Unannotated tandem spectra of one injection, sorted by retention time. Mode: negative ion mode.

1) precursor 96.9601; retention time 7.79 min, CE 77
mz I
42.980 142
78.959 2141
79.957 2143
96.960 9999

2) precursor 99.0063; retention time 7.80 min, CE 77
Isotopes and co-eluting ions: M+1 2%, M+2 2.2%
mz I
59.014 9999

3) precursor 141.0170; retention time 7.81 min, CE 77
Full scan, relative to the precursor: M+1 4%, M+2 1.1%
mz I
59.014 9999

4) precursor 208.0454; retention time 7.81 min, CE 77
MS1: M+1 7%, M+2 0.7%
mz I
73.057 2459
87.009 4008
101.052 2010
103.031 1771
127.031 7592
128.035 9999
208.045 1421

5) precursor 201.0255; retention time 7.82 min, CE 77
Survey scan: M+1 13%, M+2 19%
mz I
59.014 9999
62.964 1102
78.959 1005
157.036 705
201.026 1089

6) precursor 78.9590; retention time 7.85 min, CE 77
mz I
62.964 183
78.959 9999

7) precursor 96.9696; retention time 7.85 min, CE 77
mz I
78.959 9999
79.957 5073
96.970 4369

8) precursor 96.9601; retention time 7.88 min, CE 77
mz I
78.959 5517
79.957 1929
96.960 9999

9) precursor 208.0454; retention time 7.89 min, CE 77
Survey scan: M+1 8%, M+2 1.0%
mz I
73.057 2138
87.009 3676
101.052 1898
103.031 1699
127.031 7221
128.035 9999
208.045 1494

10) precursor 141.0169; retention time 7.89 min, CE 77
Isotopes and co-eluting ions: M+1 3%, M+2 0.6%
mz I
59.014 9999

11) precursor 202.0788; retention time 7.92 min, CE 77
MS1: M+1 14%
mz I
55.019 496
55.443 539
59.014 9999
73.932 507
78.543 522
85.577 602
143.475 530

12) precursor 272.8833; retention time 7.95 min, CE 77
mz I
78.959 1027
96.970 676
99.926 3215
116.929 9999
272.884 1485

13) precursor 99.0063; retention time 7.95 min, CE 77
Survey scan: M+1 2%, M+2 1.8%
mz I
59.014 9999

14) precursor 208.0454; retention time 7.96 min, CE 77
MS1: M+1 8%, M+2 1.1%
mz I
73.057 2219
87.009 3637
101.052 1832
103.031 1539
127.031 6659
128.035 9999
208.045 1481

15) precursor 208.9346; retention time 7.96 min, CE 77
mz I
73.057 1191
78.959 2339
87.009 1611
88.012 3296
102.055 2292
103.031 983
121.030 2429
128.035 9999
129.038 8373
154.947 1433

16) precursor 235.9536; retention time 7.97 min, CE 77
mz I
61.988 9999
154.012 417
154.062 598

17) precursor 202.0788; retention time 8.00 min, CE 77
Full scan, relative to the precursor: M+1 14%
mz I
59.014 9999
61.988 1017
120.144 514
142.050 479
146.845 477
159.034 484

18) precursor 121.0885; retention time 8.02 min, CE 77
mz I
41.066 178
48.897 184
61.021 271
84.079 173
94.030 255
121.089 9999

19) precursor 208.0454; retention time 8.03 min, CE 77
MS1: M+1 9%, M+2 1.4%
mz I
73.057 3545
87.009 6469
101.052 3166
103.031 3315
127.031 9999
128.035 9350
145.042 429
190.035 665
208.045 2317

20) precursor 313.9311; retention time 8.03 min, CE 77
mz I
61.988 9999
78.959 586

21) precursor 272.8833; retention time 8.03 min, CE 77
mz I
78.959 406
99.926 3405
116.929 9999
272.883 1251

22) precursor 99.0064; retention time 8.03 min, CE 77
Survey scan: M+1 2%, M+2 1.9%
mz I
59.014 9999

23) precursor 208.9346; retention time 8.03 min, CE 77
mz I
73.057 1344
74.060 1337
78.959 1678
87.009 1632
88.012 3518
102.055 2184
103.031 1416
121.030 1638
128.034 9999
129.038 5766

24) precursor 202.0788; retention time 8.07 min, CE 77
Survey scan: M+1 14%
mz I
59.014 9999
61.988 812
78.959 539
159.033 854
174.804 494

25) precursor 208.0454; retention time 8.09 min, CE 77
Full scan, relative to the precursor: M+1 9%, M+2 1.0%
mz I
73.057 3152
87.009 6484
101.052 2780
103.031 3401
127.031 9999
128.035 9726
190.035 582
208.045 2472

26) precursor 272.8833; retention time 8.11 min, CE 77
mz I
78.959 500
99.926 3569
116.929 9999
272.883 1858

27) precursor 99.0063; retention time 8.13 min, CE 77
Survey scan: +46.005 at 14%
mz I
59.014 9999
99.009 416

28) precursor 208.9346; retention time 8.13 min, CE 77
mz I
73.057 1438
74.060 1383
87.009 1706
88.012 3347
102.055 1892
103.031 1710
104.035 1005
127.031 1201
128.035 9999
129.038 6279

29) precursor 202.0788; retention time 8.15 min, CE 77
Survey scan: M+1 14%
mz I
56.048 440
59.014 9999
69.975 539
71.935 413
128.903 448
137.940 519
159.033 592

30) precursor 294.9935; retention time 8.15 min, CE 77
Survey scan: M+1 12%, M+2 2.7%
mz I
78.959 1317
111.009 9999
112.012 627
129.019 424
136.988 445
138.988 474
154.999 1110
155.016 425
199.005 839
294.993 1739

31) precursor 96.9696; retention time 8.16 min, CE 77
mz I
78.959 9999
96.970 4218

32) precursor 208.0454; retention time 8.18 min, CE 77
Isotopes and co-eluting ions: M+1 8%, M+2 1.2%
mz I
73.057 3198
83.041 422
87.009 6254
101.052 2956
103.031 3010
127.031 9750
128.035 9999
190.035 617
208.045 2202

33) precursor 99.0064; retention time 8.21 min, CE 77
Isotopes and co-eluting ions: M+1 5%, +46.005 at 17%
mz I
59.014 9999

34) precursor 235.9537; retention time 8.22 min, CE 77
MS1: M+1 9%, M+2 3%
mz I
59.014 788
61.988 9999
78.959 660
121.041 823
137.991 804

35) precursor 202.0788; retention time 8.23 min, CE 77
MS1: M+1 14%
mz I
59.014 9999
62.334 402
85.364 478
111.758 425
159.034 595

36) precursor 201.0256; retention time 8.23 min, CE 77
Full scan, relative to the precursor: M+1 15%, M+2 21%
mz I
59.014 9999
78.959 785
157.036 575
201.025 1095

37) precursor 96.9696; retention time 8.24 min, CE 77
mz I
78.959 9999
96.970 4863

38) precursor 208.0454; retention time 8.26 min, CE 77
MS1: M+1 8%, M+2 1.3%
mz I
73.057 3161
87.009 6000
101.052 2871
103.031 2973
127.031 9545
128.035 9999
190.035 598
208.045 2322

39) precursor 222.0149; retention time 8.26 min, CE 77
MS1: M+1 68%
mz I
78.959 9999
140.012 4150

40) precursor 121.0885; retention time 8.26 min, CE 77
mz I
59.998 160
61.021 220
121.089 9999

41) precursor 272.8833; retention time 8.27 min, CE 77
mz I
78.959 794
99.926 3723
116.929 9999
254.872 438
272.883 1280

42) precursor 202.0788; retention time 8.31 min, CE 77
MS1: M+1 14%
mz I
59.014 9999
159.033 457

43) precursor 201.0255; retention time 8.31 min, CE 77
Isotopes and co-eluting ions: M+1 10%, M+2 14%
mz I
59.014 9999
78.959 699
157.036 651
201.025 1011

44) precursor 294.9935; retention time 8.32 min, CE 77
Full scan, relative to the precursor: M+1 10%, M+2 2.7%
mz I
78.959 2780
111.009 9999
138.988 429
154.999 1202
174.947 454
199.005 754
294.994 1844

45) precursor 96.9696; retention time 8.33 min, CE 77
mz I
78.959 9999
96.970 4917

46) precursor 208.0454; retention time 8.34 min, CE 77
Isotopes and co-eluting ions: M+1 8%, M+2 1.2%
mz I
73.057 3073
87.009 5737
101.052 2558
103.031 2802
127.031 8710
128.035 9999
190.035 525
208.045 2038

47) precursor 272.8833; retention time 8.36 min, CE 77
mz I
78.959 609
99.926 3557
116.929 9999
272.883 1310

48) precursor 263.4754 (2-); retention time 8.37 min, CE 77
mz I
59.014 1716
78.959 9999
134.047 8349
135.051 439
141.017 837
174.947 525
226.942 629
278.872 4355
279.873 462
392.903 1235

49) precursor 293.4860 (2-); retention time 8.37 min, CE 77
mz I
78.959 9999
111.009 7035
126.905 1218
134.047 5009
154.999 845
220.147 2228
221.155 3425
236.105 4065
278.872 1959
392.903 956

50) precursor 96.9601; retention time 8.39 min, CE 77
mz I
78.959 9999
79.957 822
96.960 3794

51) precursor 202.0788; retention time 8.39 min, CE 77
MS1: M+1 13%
mz I
59.014 9999
61.018 413
78.959 609
159.034 599

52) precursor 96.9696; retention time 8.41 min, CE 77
mz I
78.959 9999
79.957 708
96.970 4438

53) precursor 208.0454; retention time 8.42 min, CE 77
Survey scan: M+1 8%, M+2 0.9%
mz I
73.057 2903
87.009 5136
101.052 2363
103.031 2500
127.031 8705
128.035 9999
190.035 549
208.046 2041

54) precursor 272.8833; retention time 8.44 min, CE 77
mz I
99.926 3357
116.929 9999
272.883 1633

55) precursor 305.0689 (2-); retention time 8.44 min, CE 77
mz I
74.025 2619
78.959 4094
99.057 2447
128.035 7323
141.017 2189
143.046 9999
160.008 2524
253.047 2418
254.079 2253
272.089 3386

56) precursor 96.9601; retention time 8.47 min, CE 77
mz I
78.959 9999
79.957 1327
96.960 6220

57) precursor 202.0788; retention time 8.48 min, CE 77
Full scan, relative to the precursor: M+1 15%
mz I
59.014 9999
78.959 416
159.033 598

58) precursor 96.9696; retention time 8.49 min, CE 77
mz I
78.959 9999
79.957 1028
96.970 4323

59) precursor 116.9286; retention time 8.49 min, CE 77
mz I
59.014 281
73.030 255
99.926 2851
116.929 9999

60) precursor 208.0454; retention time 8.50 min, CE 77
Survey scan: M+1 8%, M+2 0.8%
mz I
73.057 2741
87.009 5004
101.052 2315
103.031 2224
127.031 8383
128.035 9999
190.035 482
208.045 1975

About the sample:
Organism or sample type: Mus musculus
Mass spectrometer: Thermo orbitrap exploris 240
Material: differentiated brown adipocytes
Treatment: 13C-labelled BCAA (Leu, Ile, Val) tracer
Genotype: MBC knockout
Time: 24 h
Sample: Cell; chromatography: HILIC; ACQUITY UPLC BEH Amide (100 × 2.1mm, 1.7um)
Title: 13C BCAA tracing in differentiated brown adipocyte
